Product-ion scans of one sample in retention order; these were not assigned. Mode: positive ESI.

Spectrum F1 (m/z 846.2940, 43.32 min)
peaks <- data.frame(peak_mz = c(148.9401, 166.9850, 220.9970, 224.8831, 238.8060, 239.1610, 295.1000, 299.0260, 368.9580, 369.3330),
  y = c(39, 26, 73, 83, 50, 100, 73, 73, 28, 26))

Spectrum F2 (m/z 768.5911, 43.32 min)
peaks <- data.frame(peak_mz = c(86.0641, 122.9541, 184.0381, 185.0660, 467.3430, 469.4631, 495.6721, 509.6831, 523.4221, 627.6170),
  y = c(6, 2, 100, 2, 4, 2, 2, 2, 4, 18))

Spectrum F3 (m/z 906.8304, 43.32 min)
peaks <- data.frame(peak_mz = c(74.1001, 109.0840, 184.0471, 267.1251, 604.7061, 605.5900, 606.6021, 607.5630, 624.5651, 650.5411),
  y = c(68, 8, 7, 11, 18, 91, 100, 86, 15, 7))

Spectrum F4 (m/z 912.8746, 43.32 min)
peaks <- data.frame(peak_mz = c(103.9200, 149.0981, 264.1990, 392.2751, 392.7291, 567.0690, 614.5551, 614.8621, 632.6620, 894.9700),
  y = c(5, 6, 100, 7, 4, 5, 20, 27, 7, 8))

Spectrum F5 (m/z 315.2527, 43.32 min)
peaks <- data.frame(peak_mz = c(54.8980, 57.0150, 71.0190, 80.9441, 91.0521, 121.0711, 139.1010, 148.9680, 203.1400, 226.1940),
  y = c(36, 38, 31, 37, 41, 48, 100, 39, 87, 44))

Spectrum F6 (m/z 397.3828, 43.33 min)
peaks <- data.frame(peak_mz = c(57.0350, 95.0270, 109.1460, 135.0891, 147.1620, 148.0680, 161.1760, 354.9280, 357.0220, 370.7550),
  y = c(46, 47, 53, 54, 72, 58, 52, 40, 41, 100))

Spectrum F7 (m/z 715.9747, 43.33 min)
peaks <- data.frame(peak_mz = c(386.6901, 428.7700, 470.8420, 485.7950, 512.8540, 523.8251, 544.9620, 580.8931, 593.8981, 608.0150),
  y = c(100, 94, 86, 69, 86, 52, 51, 90, 42, 44))

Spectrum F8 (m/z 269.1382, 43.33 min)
peaks <- data.frame(peak_mz = c(54.9840, 56.0211, 56.9780, 71.0540, 99.0070, 100.0270, 109.0520, 111.1411, 158.0390, 228.0960),
  y = c(44, 8, 24, 13, 100, 53, 6, 6, 8, 18))

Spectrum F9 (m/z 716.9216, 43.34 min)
peaks <- data.frame(peak_mz = c(357.7621, 385.7260, 427.8280, 442.8670, 469.9790, 484.8150, 511.7200, 512.0801, 580.0070, 607.0180),
  y = c(43, 73, 100, 47, 71, 56, 53, 61, 92, 82))

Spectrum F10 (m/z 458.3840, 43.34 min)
peaks <- data.frame(peak_mz = c(88.0420, 102.1310, 109.1060, 127.0920, 181.0150, 199.1420, 203.0780, 308.2860, 398.1950, 458.3820),
  y = c(52, 26, 20, 100, 29, 28, 32, 86, 14, 55))

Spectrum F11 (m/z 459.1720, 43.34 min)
peaks <- data.frame(peak_mz = c(148.9400, 159.0560, 166.9721, 225.0030, 226.1610, 238.9921, 240.1841, 298.9731, 300.0440, 383.3070),
  y = c(62, 82, 51, 54, 61, 91, 39, 49, 100, 79))

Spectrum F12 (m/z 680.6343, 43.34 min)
peaks <- data.frame(peak_mz = c(383.4080, 472.8101, 495.4060, 512.2101, 551.2971, 557.0350, 607.4760, 645.6250, 662.4850, 663.4380),
  y = c(17, 14, 48, 9, 100, 10, 85, 12, 21, 41))

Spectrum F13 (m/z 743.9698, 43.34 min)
peaks <- data.frame(peak_mz = c(184.0840, 412.7921, 427.7820, 454.8051, 469.9041, 496.8240, 511.9050, 525.8721, 538.8630, 620.9360),
  y = c(16, 35, 20, 44, 37, 59, 72, 21, 100, 100))

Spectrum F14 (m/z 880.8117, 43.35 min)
peaks <- data.frame(peak_mz = c(95.0811, 266.2910, 578.6721, 579.6030, 580.5341, 581.5681, 604.5701, 605.5950, 606.6030, 607.6030),
  y = c(11, 10, 23, 69, 100, 59, 12, 32, 52, 33))

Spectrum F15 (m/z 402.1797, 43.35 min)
peaks <- data.frame(peak_mz = c(99.0331, 99.9891, 171.1411, 222.1091, 225.0120, 226.0290, 239.1260, 240.0910, 296.0960, 299.9570),
  y = c(100, 40, 36, 42, 55, 98, 54, 68, 84, 33))

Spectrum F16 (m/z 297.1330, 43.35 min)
peaks <- data.frame(peak_mz = c(54.9530, 57.0340, 73.0561, 91.0720, 97.0930, 225.0450, 226.0330, 226.9671, 281.0820, 283.0700),
  y = c(24, 22, 25, 21, 12, 34, 13, 100, 15, 20))

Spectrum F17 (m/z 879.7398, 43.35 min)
peaks <- data.frame(peak_mz = c(81.0411, 83.1051, 266.3281, 577.5620, 578.6190, 579.5960, 580.5850, 604.5790, 605.5510, 606.6040),
  y = c(8, 8, 10, 12, 56, 100, 78, 24, 59, 49))

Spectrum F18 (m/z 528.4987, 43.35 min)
peaks <- data.frame(peak_mz = c(85.1020, 86.0820, 102.1421, 103.1190, 104.1261, 184.0820, 258.1900, 411.0730, 474.8900, 511.4261),
  y = c(3, 5, 65, 13, 77, 100, 4, 3, 5, 33))

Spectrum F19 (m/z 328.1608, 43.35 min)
peaks <- data.frame(peak_mz = c(57.0441, 73.0420, 91.0090, 98.9840, 152.8900, 221.0920, 225.0310, 226.9760, 239.0000, 328.1620),
  y = c(6, 6, 7, 16, 4, 87, 29, 4, 100, 55))

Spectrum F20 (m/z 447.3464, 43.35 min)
peaks <- data.frame(peak_mz = c(56.9230, 71.0340, 73.0460, 99.0331, 149.0070, 149.9801, 150.9781, 360.0561, 360.8491, 361.9810),
  y = c(12, 26, 17, 14, 100, 32, 9, 18, 11, 57))

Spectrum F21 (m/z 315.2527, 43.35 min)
peaks <- data.frame(peak_mz = c(54.9811, 57.0461, 70.9961, 81.0590, 91.0061, 102.0310, 139.0270, 140.0980, 204.1470, 216.1320),
  y = c(54, 100, 63, 72, 62, 80, 74, 56, 63, 99))

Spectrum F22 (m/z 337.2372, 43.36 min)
peaks <- data.frame(peak_mz = c(57.0580, 58.9410, 87.0840, 160.8981, 175.1550, 203.0440, 221.0650, 231.0781, 249.1190, 277.2180),
  y = c(46, 28, 31, 32, 40, 39, 86, 34, 100, 78))

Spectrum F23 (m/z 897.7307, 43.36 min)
peaks <- data.frame(peak_mz = c(95.1331, 97.1091, 150.9790, 578.5151, 599.4090, 600.5421, 601.6460, 602.5840, 602.9601, 604.5100),
  y = c(30, 23, 17, 29, 31, 100, 35, 84, 20, 17))

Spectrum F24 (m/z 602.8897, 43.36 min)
peaks <- data.frame(peak_mz = c(356.7060, 384.9730, 399.7820, 412.7630, 428.0030, 454.8040, 496.6740, 497.0070, 511.8210, 538.9561),
  y = c(24, 25, 26, 100, 31, 55, 24, 22, 31, 29))

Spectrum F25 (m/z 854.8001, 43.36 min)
peaks <- data.frame(peak_mz = c(184.1221, 552.5001, 553.1611, 553.5831, 554.5571, 555.6130, 578.6010, 579.5640, 580.6360, 581.5311),
  y = c(33, 14, 14, 42, 51, 19, 20, 44, 100, 70))

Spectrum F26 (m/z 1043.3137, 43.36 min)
peaks <- data.frame(peak_mz = c(356.8241, 384.8391, 400.7990, 426.8420, 468.8150, 511.0450, 525.7420, 526.1230, 552.9890, 553.4501),
  y = c(30, 32, 16, 44, 62, 63, 16, 21, 100, 18))

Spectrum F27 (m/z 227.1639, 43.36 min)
peaks <- data.frame(peak_mz = c(55.0230, 56.9750, 68.9550, 72.9591, 83.1011, 95.0350, 100.0790, 109.1300, 120.9800, 209.2070),
  y = c(100, 3, 3, 20, 52, 3, 7, 2, 4, 4))

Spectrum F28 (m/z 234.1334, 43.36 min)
peaks <- data.frame(peak_mz = c(44.9010, 54.9551, 57.0090, 83.0050, 101.0411, 111.1310, 155.0780, 173.0011, 216.8831, 217.1960),
  y = c(26, 15, 22, 12, 14, 49, 69, 100, 44, 50))

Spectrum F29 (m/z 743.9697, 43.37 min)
peaks <- data.frame(peak_mz = c(184.0370, 412.8320, 413.6811, 470.8510, 498.0710, 512.6021, 513.0330, 539.8370, 620.7750, 621.8550),
  y = c(93, 28, 31, 31, 43, 23, 40, 95, 22, 100))

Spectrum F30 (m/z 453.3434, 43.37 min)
peaks <- data.frame(peak_mz = c(83.1020, 95.0200, 123.1050, 133.1160, 209.2640, 210.1900, 226.2580, 340.1640, 393.2861, 435.2450),
  y = c(10, 10, 8, 11, 17, 28, 9, 8, 11, 100))

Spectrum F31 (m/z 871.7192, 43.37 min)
peaks <- data.frame(peak_mz = c(78.9350, 92.9580, 252.8780, 264.1821, 313.0860, 572.2191, 598.5521, 598.8930, 600.4581, 680.8370),
  y = c(56, 42, 40, 43, 52, 46, 62, 73, 100, 51))

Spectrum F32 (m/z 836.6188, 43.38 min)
peaks <- data.frame(peak_mz = c(109.0750, 184.1151, 185.0361, 538.8020, 552.4611, 564.6691, 566.5490, 577.6841, 654.5440, 778.7371),
  y = c(4, 100, 7, 5, 4, 11, 3, 4, 12, 16))

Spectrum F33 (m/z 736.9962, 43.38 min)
peaks <- data.frame(peak_mz = c(356.7291, 384.6641, 400.7380, 509.9190, 510.9350, 525.9060, 552.8260, 553.2190, 619.7100, 658.9430),
  y = c(32, 58, 30, 26, 94, 30, 53, 27, 40, 100))

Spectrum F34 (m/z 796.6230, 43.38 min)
peaks <- data.frame(peak_mz = c(124.9201, 174.9601, 184.0370, 185.0891, 523.4700, 524.4401, 538.5521, 551.3260, 552.6010, 779.6460),
  y = c(2, 2, 100, 14, 5, 4, 3, 2, 3, 2))

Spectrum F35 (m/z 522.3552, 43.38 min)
peaks <- data.frame(peak_mz = c(86.0330, 104.0940, 184.0460, 223.1110, 354.8540, 359.2480, 417.9921, 445.3750, 504.3321, 505.3871),
  y = c(9, 77, 100, 4, 4, 4, 4, 4, 18, 5))

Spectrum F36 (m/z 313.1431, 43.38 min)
peaks <- data.frame(peak_mz = c(56.9950, 81.0311, 91.0080, 92.0001, 121.1431, 139.0730, 149.1410, 185.0990, 203.1181, 226.0101),
  y = c(36, 36, 49, 40, 48, 89, 65, 24, 100, 43))

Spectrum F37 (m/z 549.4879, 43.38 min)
peaks <- data.frame(peak_mz = c(69.0090, 71.0810, 81.0140, 83.0480, 95.0721, 97.0181, 109.1180, 123.0340, 237.1780, 549.4930),
  y = c(6, 9, 11, 11, 14, 10, 10, 6, 6, 100))

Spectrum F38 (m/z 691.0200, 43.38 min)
peaks <- data.frame(peak_mz = c(369.3880, 464.7000, 479.7971, 506.7980, 511.8380, 524.9380, 549.1021, 549.7410, 553.9330, 581.0591),
  y = c(83, 26, 49, 38, 24, 32, 100, 32, 37, 25))

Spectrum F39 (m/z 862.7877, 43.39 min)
peaks <- data.frame(peak_mz = c(81.0990, 95.0261, 264.3181, 563.4581, 565.6481, 575.5480, 577.5350, 579.5151, 589.5350, 603.6180),
  y = c(15, 18, 26, 100, 23, 44, 46, 19, 64, 26))

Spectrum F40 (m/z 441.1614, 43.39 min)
peaks <- data.frame(peak_mz = c(99.0540, 102.0260, 134.9610, 159.0371, 181.0141, 352.1070, 356.7670, 371.1470, 381.2740, 398.8380),
  y = c(100, 5, 4, 12, 8, 38, 27, 6, 13, 7))

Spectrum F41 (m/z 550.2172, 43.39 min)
peaks <- data.frame(peak_mz = c(221.0761, 222.0711, 239.0870, 240.1260, 241.0920, 356.9620, 384.7281, 426.8430, 468.8531, 510.9481),
  y = c(9, 8, 14, 13, 13, 21, 100, 57, 34, 19))

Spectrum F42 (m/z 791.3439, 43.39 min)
peaks <- data.frame(peak_mz = c(120.8831, 184.0170, 185.0261, 264.1550, 314.3600, 315.3221, 315.7310, 651.5070, 775.2930, 775.6740),
  y = c(4, 100, 5, 4, 24, 24, 5, 4, 6, 5))

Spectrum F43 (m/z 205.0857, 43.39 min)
peaks <- data.frame(peak_mz = c(69.0100, 88.0771, 122.0220, 132.9920, 135.0860, 149.0080, 150.0010, 160.0401, 188.0510, 191.0201),
  y = c(31, 39, 46, 50, 57, 54, 100, 45, 72, 36))

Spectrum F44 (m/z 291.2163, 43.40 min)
peaks <- data.frame(peak_mz = c(56.9350, 59.0580, 69.0110, 105.1410, 121.0100, 123.0620, 179.0481, 197.2110, 231.1561, 273.2690),
  y = c(55, 19, 17, 22, 100, 19, 35, 35, 28, 29))

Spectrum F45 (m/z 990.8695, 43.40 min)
peaks <- data.frame(peak_mz = c(90.0281, 104.0400, 130.1030, 132.0730, 467.4000, 610.3420, 635.3521, 873.9450, 920.1210, 955.5950),
  y = c(64, 10, 9, 100, 7, 16, 7, 7, 8, 11))

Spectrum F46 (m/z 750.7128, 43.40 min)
peaks <- data.frame(peak_mz = c(88.0601, 91.0471, 129.0780, 131.1310, 184.0060, 361.2960, 387.3161, 390.2371, 626.4720, 679.6470),
  y = c(100, 16, 14, 13, 41, 35, 29, 15, 17, 11))

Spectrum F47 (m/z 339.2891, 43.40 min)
peaks <- data.frame(peak_mz = c(56.9500, 68.9881, 71.0730, 81.0491, 83.0180, 95.1281, 97.1190, 111.0810, 283.1670, 339.2930),
  y = c(49, 43, 21, 26, 32, 22, 42, 28, 19, 100))

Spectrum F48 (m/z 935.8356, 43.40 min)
peaks <- data.frame(peak_mz = c(85.0730, 100.1141, 103.0350, 315.3880, 551.5970, 577.6281, 578.9440, 579.4990, 605.3860, 917.8901),
  y = c(100, 13, 75, 11, 17, 19, 12, 20, 13, 13))

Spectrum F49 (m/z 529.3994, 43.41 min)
peaks <- data.frame(peak_mz = c(82.9450, 85.0830, 103.0760, 104.1070, 121.1361, 183.7790, 184.1461, 346.3370, 493.6000, 511.3751),
  y = c(3, 2, 6, 65, 2, 2, 100, 3, 2, 20))

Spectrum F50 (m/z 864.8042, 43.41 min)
peaks <- data.frame(peak_mz = c(88.0650, 135.0711, 184.0740, 406.3441, 564.6450, 565.5800, 577.3710, 577.7610, 591.4321, 594.3460),
  y = c(21, 23, 65, 22, 29, 100, 31, 28, 58, 23))

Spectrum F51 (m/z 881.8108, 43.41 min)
peaks <- data.frame(peak_mz = c(83.0861, 95.0700, 109.0380, 135.0830, 265.2810, 577.6240, 581.6141, 599.5990, 603.5811, 625.6110),
  y = c(7, 10, 5, 5, 9, 80, 6, 100, 44, 64))

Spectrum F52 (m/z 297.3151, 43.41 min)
peaks <- data.frame(peak_mz = c(56.9600, 69.0120, 71.0230, 73.0330, 81.0281, 91.0321, 225.0291, 227.0590, 229.1120, 283.1390),
  y = c(31, 25, 12, 25, 30, 15, 37, 100, 19, 20))

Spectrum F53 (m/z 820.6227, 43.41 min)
peaks <- data.frame(peak_mz = c(95.0700, 184.0361, 283.2591, 339.3050, 521.3921, 523.2170, 523.6260, 547.4480, 549.4650, 575.4620),
  y = c(5, 100, 4, 6, 7, 4, 8, 18, 16, 17))

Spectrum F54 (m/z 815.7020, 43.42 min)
peaks <- data.frame(peak_mz = c(86.1020, 151.0530, 184.0280, 184.9160, 185.9960, 191.1130, 205.1800, 313.0661, 415.3931, 553.0310),
  y = c(6, 6, 100, 31, 12, 6, 3, 3, 3, 3))

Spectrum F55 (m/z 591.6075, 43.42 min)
peaks <- data.frame(peak_mz = c(70.9601, 81.1121, 83.0191, 85.0430, 95.1210, 97.0690, 139.0961, 219.1700, 237.1521, 591.6071),
  y = c(26, 30, 21, 18, 25, 29, 20, 39, 28, 100))

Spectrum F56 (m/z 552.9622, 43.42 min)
peaks <- data.frame(peak_mz = c(221.1090, 223.0910, 239.1110, 239.9561, 356.7390, 383.6870, 384.7340, 426.7990, 468.8170, 510.8571),
  y = c(3, 4, 5, 3, 25, 7, 100, 62, 43, 19))

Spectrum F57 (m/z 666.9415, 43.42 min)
peaks <- data.frame(peak_mz = c(95.1060, 135.0710, 147.1660, 149.0640, 161.0340, 175.1391, 215.1860, 233.2280, 243.1940, 369.3720),
  y = c(5, 7, 14, 6, 14, 6, 5, 5, 7, 100))

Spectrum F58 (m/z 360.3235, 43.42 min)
peaks <- data.frame(peak_mz = c(56.9601, 71.0521, 73.0040, 83.0650, 95.0860, 99.0370, 100.0851, 177.1351, 269.9780, 341.2290),
  y = c(13, 6, 9, 8, 8, 100, 46, 12, 11, 17))

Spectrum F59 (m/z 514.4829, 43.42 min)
peaks <- data.frame(peak_mz = c(88.0770, 132.9971, 357.7321, 385.6630, 399.4570, 399.7680, 403.2291, 421.3670, 427.7100, 459.1550),
  y = c(100, 6, 7, 7, 9, 7, 7, 6, 7, 6))

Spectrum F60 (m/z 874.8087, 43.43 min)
peaks <- data.frame(peak_mz = c(83.0230, 94.9990, 109.0791, 135.1050, 263.2760, 265.2270, 575.5930, 577.5801, 601.5710, 603.4620),
  y = c(8, 15, 11, 5, 8, 9, 100, 90, 92, 9))

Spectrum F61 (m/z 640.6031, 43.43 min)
peaks <- data.frame(peak_mz = c(123.0111, 135.0861, 149.1881, 161.0970, 259.0270, 311.2920, 339.4151, 355.1251, 369.3620, 605.3931),
  y = c(11, 12, 7, 10, 8, 12, 9, 9, 100, 17))

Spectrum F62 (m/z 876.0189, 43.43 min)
peaks <- data.frame(peak_mz = c(95.8850, 97.8970, 109.8900, 239.8930, 247.8390, 265.7910, 577.6810, 578.5060, 603.3680, 603.9301),
  y = c(24, 12, 16, 11, 10, 31, 100, 20, 47, 49))

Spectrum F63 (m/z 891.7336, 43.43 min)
peaks <- data.frame(peak_mz = c(184.2000, 339.1111, 340.6931, 354.9180, 591.1901, 593.3680, 603.3611, 718.5580, 748.5610, 845.6930),
  y = c(10, 100, 9, 14, 18, 27, 8, 7, 7, 17))

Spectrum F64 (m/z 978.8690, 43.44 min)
peaks <- data.frame(peak_mz = c(102.0230, 188.9220, 486.7110, 577.6541, 605.5610, 677.6271, 691.3921, 943.7770, 948.6160, 960.5830),
  y = c(100, 29, 31, 35, 40, 31, 43, 64, 34, 30))

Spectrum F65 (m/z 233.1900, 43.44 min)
peaks <- data.frame(peak_mz = c(57.0790, 68.9501, 107.0711, 135.0171, 144.9751, 173.0960, 176.9630, 187.1830, 190.9590, 215.1230),
  y = c(100, 39, 37, 40, 33, 33, 48, 33, 30, 31))

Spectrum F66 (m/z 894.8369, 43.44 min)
peaks <- data.frame(peak_mz = c(88.0970, 135.0090, 264.1740, 281.0031, 340.3241, 594.2510, 597.5290, 599.5981, 750.4940, 809.6310),
  y = c(100, 11, 25, 13, 10, 10, 9, 13, 13, 20))

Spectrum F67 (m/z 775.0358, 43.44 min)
peaks <- data.frame(peak_mz = c(314.3720, 315.2420, 425.8980, 467.8420, 482.9180, 509.8380, 513.7410, 541.9650, 577.9450, 714.9980),
  y = c(55, 100, 15, 15, 10, 28, 11, 16, 12, 18))

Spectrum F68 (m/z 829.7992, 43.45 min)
peaks <- data.frame(peak_mz = c(85.1120, 95.1010, 109.0851, 184.0480, 225.2351, 523.5291, 551.5270, 570.5900, 573.5010, 829.7930),
  y = c(4, 5, 5, 26, 5, 39, 18, 83, 23, 100))

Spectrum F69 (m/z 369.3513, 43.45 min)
peaks <- data.frame(peak_mz = c(71.0780, 73.0080, 91.0760, 101.0960, 111.0871, 129.0081, 147.0141, 285.0391, 355.1260, 357.7650),
  y = c(24, 31, 30, 50, 81, 100, 43, 56, 21, 25))

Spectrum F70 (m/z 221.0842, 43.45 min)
peaks <- data.frame(peak_mz = c(44.9011, 56.9211, 73.0930, 74.9990, 91.0480, 93.0330, 121.0261, 149.0260, 177.0410, 209.0690),
  y = c(5, 4, 18, 6, 14, 8, 5, 100, 6, 8))

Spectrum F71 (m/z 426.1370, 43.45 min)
peaks <- data.frame(peak_mz = c(95.0381, 101.0960, 228.9730, 271.0161, 348.9271, 349.2370, 354.7001, 355.6880, 383.4540, 383.9090),
  y = c(6, 16, 82, 43, 11, 11, 6, 100, 6, 22))

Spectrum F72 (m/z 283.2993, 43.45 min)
peaks <- data.frame(peak_mz = c(54.9411, 56.9561, 69.0500, 88.1111, 142.0450),
  y = c(11, 2, 1, 38, 100))

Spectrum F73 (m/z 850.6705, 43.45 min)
peaks <- data.frame(peak_mz = c(549.8700, 551.7050, 552.7240, 576.9630, 577.3680, 577.8571, 579.2670, 605.6390),
  y = c(8, 100, 3, 1, 51, 70, 6, 3))

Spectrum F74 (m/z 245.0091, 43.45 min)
peaks <- data.frame(peak_mz = c(54.9510, 83.0570, 84.1190, 95.0540, 98.9861, 118.9691, 144.9850, 160.8640, 162.9470, 216.9710),
  y = c(65, 83, 53, 34, 74, 46, 41, 58, 100, 32))

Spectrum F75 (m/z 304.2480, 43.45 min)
peaks <- data.frame(peak_mz = c(68.9570, 88.1000, 99.0370, 111.0570, 112.9990, 199.1210, 212.2611, 215.1340, 244.2541, 287.1390),
  y = c(40, 6, 10, 100, 16, 7, 4, 11, 4, 5))

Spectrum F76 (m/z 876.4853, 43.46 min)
peaks <- data.frame(peak_mz = c(575.9170, 577.3740, 577.9140, 603.0330, 603.6600, 605.4600),
  y = c(2, 48, 85, 1, 100, 3))

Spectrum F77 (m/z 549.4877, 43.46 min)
peaks <- data.frame(peak_mz = c(95.0751, 149.0231, 166.9780, 221.0681, 225.0730, 238.9881, 281.0460, 295.0870, 299.0790, 369.1371),
  y = c(11, 22, 19, 65, 55, 100, 10, 34, 37, 34))

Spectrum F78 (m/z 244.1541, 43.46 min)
peaks <- data.frame(peak_mz = c(55.0321, 72.9890, 111.9970, 113.9930, 140.9801, 159.9171, 180.0871, 215.8470, 216.1790, 226.0060),
  y = c(100, 33, 6, 8, 7, 19, 6, 6, 5, 10))

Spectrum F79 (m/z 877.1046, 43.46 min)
peaks <- data.frame(peak_mz = c(96.0071, 576.0040, 576.5350, 577.4130, 578.0070, 579.5530, 602.9500, 603.4150, 603.8940, 605.3750),
  y = c(2, 2, 1, 60, 100, 1, 1, 60, 65, 4))

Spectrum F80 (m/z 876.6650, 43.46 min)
peaks <- data.frame(peak_mz = c(577.5910, 577.9970, 578.6490, 603.6900, 604.5590, 606.4890),
  y = c(32, 33, 100, 31, 77, 2))

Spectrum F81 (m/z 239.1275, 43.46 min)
peaks <- data.frame(peak_mz = c(56.9980, 58.9700, 73.0450, 89.0001, 91.0660, 95.0721, 104.9050, 109.0620, 132.9530, 221.0900),
  y = c(43, 20, 45, 38, 76, 19, 30, 19, 20, 100))

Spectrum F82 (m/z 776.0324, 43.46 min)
peaks <- data.frame(peak_mz = c(384.7900, 426.8260, 468.9070, 483.8930, 510.9360, 514.8790, 542.8691, 578.9330, 605.9850, 716.0240),
  y = c(46, 48, 66, 32, 100, 54, 55, 45, 44, 46))

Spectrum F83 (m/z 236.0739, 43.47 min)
peaks <- data.frame(peak_mz = c(56.9691, 57.9721, 94.9800, 102.0730, 103.9540, 140.9841, 158.8770, 179.0180, 180.1271, 219.0401),
  y = c(80, 26, 53, 26, 19, 55, 18, 26, 53, 100))

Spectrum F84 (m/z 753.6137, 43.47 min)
peaks <- data.frame(peak_mz = c(86.1060, 184.1451, 185.0511, 186.0130, 466.6840, 482.3761, 550.9171, 570.5471),
  y = c(3, 100, 35, 12, 1, 1, 2, 15))

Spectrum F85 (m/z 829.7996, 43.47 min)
peaks <- data.frame(peak_mz = c(184.0390, 523.4330, 524.5291, 551.4301, 552.5751, 570.5820, 571.6281, 573.4960, 574.5770, 647.5950),
  y = c(61, 18, 51, 14, 41, 41, 100, 26, 52, 19))

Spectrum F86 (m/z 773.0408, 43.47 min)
peaks <- data.frame(peak_mz = c(184.1350, 221.1001, 239.1020, 299.0860, 438.8141, 465.7830, 507.6670, 508.0880, 539.8950, 603.0390),
  y = c(67, 73, 79, 40, 43, 70, 62, 46, 100, 73))

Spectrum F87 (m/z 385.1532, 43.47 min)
peaks <- data.frame(peak_mz = c(223.0721, 225.0891, 227.0800, 239.0690, 240.9840, 245.9560, 298.1350, 298.9320, 300.8170, 301.1951),
  y = c(39, 56, 100, 18, 22, 25, 17, 23, 22, 21))

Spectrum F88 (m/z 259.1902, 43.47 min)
peaks <- data.frame(peak_mz = c(80.9930, 95.0630, 98.9990, 111.0080, 122.9591, 128.9320, 133.0880, 147.0030, 175.0050, 217.1880),
  y = c(50, 59, 100, 44, 88, 45, 41, 71, 45, 50))

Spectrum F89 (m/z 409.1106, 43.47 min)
peaks <- data.frame(peak_mz = c(56.9750, 96.9850, 101.0140, 111.0621, 228.7520, 229.0990, 271.0091, 291.2220, 302.1121, 349.1071),
  y = c(11, 11, 9, 9, 9, 98, 100, 8, 8, 12))

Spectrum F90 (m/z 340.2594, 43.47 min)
peaks <- data.frame(peak_mz = c(54.9890, 56.9500, 69.0930, 100.1270, 182.0271, 209.1560, 210.1110, 221.0750, 276.7150, 326.1900),
  y = c(28, 100, 27, 63, 50, 58, 52, 28, 27, 33))

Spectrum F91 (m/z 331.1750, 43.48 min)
peaks <- data.frame(peak_mz = c(56.9920, 71.0331, 91.1070, 95.0931, 99.0000, 109.0030, 117.0841, 149.0290, 228.9401, 271.0000),
  y = c(8, 5, 8, 9, 100, 7, 10, 6, 5, 5))

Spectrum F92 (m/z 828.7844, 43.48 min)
peaks <- data.frame(peak_mz = c(86.0760, 184.0690, 340.0561, 552.6160, 553.5541, 554.1091, 554.5131, 555.5620, 569.6030, 645.3860),
  y = c(15, 100, 15, 17, 40, 20, 75, 61, 49, 18))

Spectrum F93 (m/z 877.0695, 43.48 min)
peaks <- data.frame(peak_mz = c(339.6620, 576.1840, 577.7070, 578.6290, 603.3730, 603.8500, 605.3850),
  y = c(4, 2, 100, 8, 35, 48, 3))

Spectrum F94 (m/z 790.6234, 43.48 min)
peaks <- data.frame(peak_mz = c(86.0680, 123.1410, 124.9120, 141.9940, 184.0641, 185.1040, 186.0621, 629.6821, 649.5190, 731.6090),
  y = c(3, 3, 2, 3, 100, 21, 11, 2, 3, 2))

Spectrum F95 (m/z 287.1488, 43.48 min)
peaks <- data.frame(peak_mz = c(54.9401, 69.0340, 81.0030, 99.0561, 111.0760, 121.0230, 135.0291, 147.0051, 161.0361, 269.1590),
  y = c(26, 45, 27, 100, 47, 29, 30, 28, 33, 27))

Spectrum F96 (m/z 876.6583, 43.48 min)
peaks <- data.frame(peak_mz = c(576.0450, 577.3610, 577.9690, 603.6690, 605.3920),
  y = c(2, 43, 87, 100, 4))

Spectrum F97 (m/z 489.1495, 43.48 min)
peaks <- data.frame(peak_mz = c(73.9560, 105.0650, 119.0390, 123.0511, 400.8881, 401.2700, 411.2290, 418.7410, 419.1250, 447.1790),
  y = c(62, 100, 34, 80, 53, 38, 96, 61, 54, 37))

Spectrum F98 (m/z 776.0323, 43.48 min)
peaks <- data.frame(peak_mz = c(386.7650, 429.0330, 470.9370, 485.7680, 513.0051, 516.9271, 544.8591, 580.9390, 608.0590, 718.0100),
  y = c(36, 31, 54, 40, 100, 62, 66, 61, 57, 54))

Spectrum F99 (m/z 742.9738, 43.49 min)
peaks <- data.frame(peak_mz = c(184.1250, 411.8021, 426.7040, 453.6540, 467.9010, 495.8150, 510.7760, 537.9570, 577.8871, 620.0161),
  y = c(73, 32, 32, 39, 41, 78, 36, 100, 32, 54))

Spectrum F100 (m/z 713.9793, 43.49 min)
peaks <- data.frame(peak_mz = c(354.9341, 382.7940, 424.9051, 466.9641, 481.7580, 508.9271, 512.8801, 540.9040, 576.9661, 603.9220),
  y = c(30, 100, 71, 75, 33, 97, 26, 44, 36, 56))

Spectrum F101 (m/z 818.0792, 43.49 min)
peaks <- data.frame(peak_mz = c(151.1800, 183.9910, 185.0020, 356.7010, 359.1140, 468.6810, 483.8520, 525.9790, 552.9700, 584.9670),
  y = c(13, 100, 20, 11, 10, 21, 11, 11, 24, 10))

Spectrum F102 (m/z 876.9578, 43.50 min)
peaks <- data.frame(peak_mz = c(576.1510, 577.4520, 578.0000, 603.6420, 605.4710),
  y = c(3, 64, 70, 100, 3))

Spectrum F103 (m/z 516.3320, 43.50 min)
peaks <- data.frame(peak_mz = c(88.0740, 102.1111, 119.1290, 126.9451, 135.0381, 315.1981, 327.2820, 327.6971, 355.1010, 355.4340),
  y = c(5, 100, 43, 6, 5, 3, 11, 4, 10, 11))

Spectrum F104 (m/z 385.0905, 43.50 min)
peaks <- data.frame(peak_mz = c(72.9990, 91.0170, 99.0061, 149.0380, 167.0230, 221.0670, 225.0941, 239.0941, 299.0750, 356.7560),
  y = c(14, 12, 13, 17, 14, 35, 87, 38, 23, 100))

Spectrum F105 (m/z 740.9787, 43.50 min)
peaks <- data.frame(peak_mz = c(115.1050, 184.0891, 185.0541, 186.0490, 299.0110, 466.5580, 508.6601, 535.8630, 618.1141, 663.0920),
  y = c(6, 100, 18, 10, 13, 7, 10, 14, 14, 7))

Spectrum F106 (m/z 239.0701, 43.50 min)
peaks <- data.frame(peak_mz = c(44.9581, 57.0120, 73.0380, 81.0600, 91.1090, 94.9820, 105.0010, 109.0691, 123.0670, 221.1420),
  y = c(43, 47, 38, 17, 78, 23, 48, 15, 15, 100))

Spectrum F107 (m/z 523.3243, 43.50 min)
peaks <- data.frame(peak_mz = c(56.9800, 68.9781, 71.0660, 81.0750, 83.0451, 85.0951, 95.1180, 109.1170, 123.1290, 211.2150),
  y = c(54, 39, 85, 55, 40, 75, 100, 90, 40, 64))

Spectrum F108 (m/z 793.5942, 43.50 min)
peaks <- data.frame(peak_mz = c(70.9581, 86.1061, 184.1021, 184.7811, 185.1660, 315.2270, 316.2401, 547.2900, 548.4320, 776.4540),
  y = c(4, 6, 100, 4, 13, 16, 21, 5, 4, 14))

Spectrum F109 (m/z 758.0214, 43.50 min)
peaks <- data.frame(peak_mz = c(86.0800, 148.9671, 184.1200, 221.1510, 281.0331, 298.9580, 354.9860, 358.9430, 415.0131, 429.1010),
  y = c(4, 4, 100, 4, 3, 21, 4, 10, 9, 6))

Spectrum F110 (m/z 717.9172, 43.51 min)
peaks <- data.frame(peak_mz = c(358.8871, 386.8010, 428.7800, 470.8100, 512.8760, 516.8411, 523.8060, 566.0320, 580.9110, 608.0110),
  y = c(32, 74, 100, 69, 88, 40, 54, 38, 62, 47))

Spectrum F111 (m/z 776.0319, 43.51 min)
peaks <- data.frame(peak_mz = c(429.7940, 470.8530, 471.7920, 513.9481, 517.9110, 525.0301, 545.7930, 581.8850, 608.9680, 718.9810),
  y = c(38, 35, 44, 78, 54, 30, 42, 40, 45, 100))

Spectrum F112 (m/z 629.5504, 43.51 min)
peaks <- data.frame(peak_mz = c(66.9410, 69.0370, 81.0100, 83.0611, 95.1230, 97.0611, 109.0770, 121.0710, 135.0790, 264.2670),
  y = c(46, 34, 79, 43, 100, 36, 65, 24, 35, 57))

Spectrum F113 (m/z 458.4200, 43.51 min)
peaks <- data.frame(peak_mz = c(85.0730, 109.1030, 133.0790, 153.0300, 180.8851, 199.0840, 203.0310, 306.0850, 308.2380, 308.6870),
  y = c(14, 16, 11, 12, 43, 23, 59, 11, 100, 18))

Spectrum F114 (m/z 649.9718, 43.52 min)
peaks <- data.frame(peak_mz = c(381.8210, 399.7291, 423.7751, 465.9011, 480.8291, 481.9521, 507.9810, 522.9070, 550.0070, 582.0200),
  y = c(27, 23, 26, 31, 15, 17, 25, 33, 100, 18))

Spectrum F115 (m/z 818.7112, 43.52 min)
peaks <- data.frame(peak_mz = c(151.0720, 184.1041, 185.0840, 185.9881, 191.0621, 416.4670, 521.7010, 547.4350, 635.4450, 759.6430),
  y = c(15, 100, 8, 12, 12, 8, 7, 9, 11, 14))

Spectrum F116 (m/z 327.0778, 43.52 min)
peaks <- data.frame(peak_mz = c(56.9200, 72.9901, 99.0330, 111.0930, 154.1100, 221.0251, 225.0240, 233.8680, 234.1800, 239.0701),
  y = c(7, 6, 25, 7, 6, 61, 40, 8, 8, 100))

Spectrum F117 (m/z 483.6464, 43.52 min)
peaks <- data.frame(peak_mz = c(102.1101, 123.0690, 202.0701, 216.1070, 355.7160, 357.0410, 357.9470, 372.0170, 399.8710, 412.3820),
  y = c(4, 4, 5, 6, 17, 4, 6, 42, 100, 7))

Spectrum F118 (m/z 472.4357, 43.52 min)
peaks <- data.frame(peak_mz = c(70.9281, 88.1220, 102.0760, 127.0510, 199.1900, 213.0480, 231.1420, 356.8700, 384.8040, 439.3340),
  y = c(17, 94, 87, 43, 15, 20, 100, 88, 54, 35))

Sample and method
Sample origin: Homo sapiens
Mass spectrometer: Orbitrap Eclipse
Material: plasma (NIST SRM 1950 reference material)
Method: MS/MS in quadrupole linear ion trap
Title: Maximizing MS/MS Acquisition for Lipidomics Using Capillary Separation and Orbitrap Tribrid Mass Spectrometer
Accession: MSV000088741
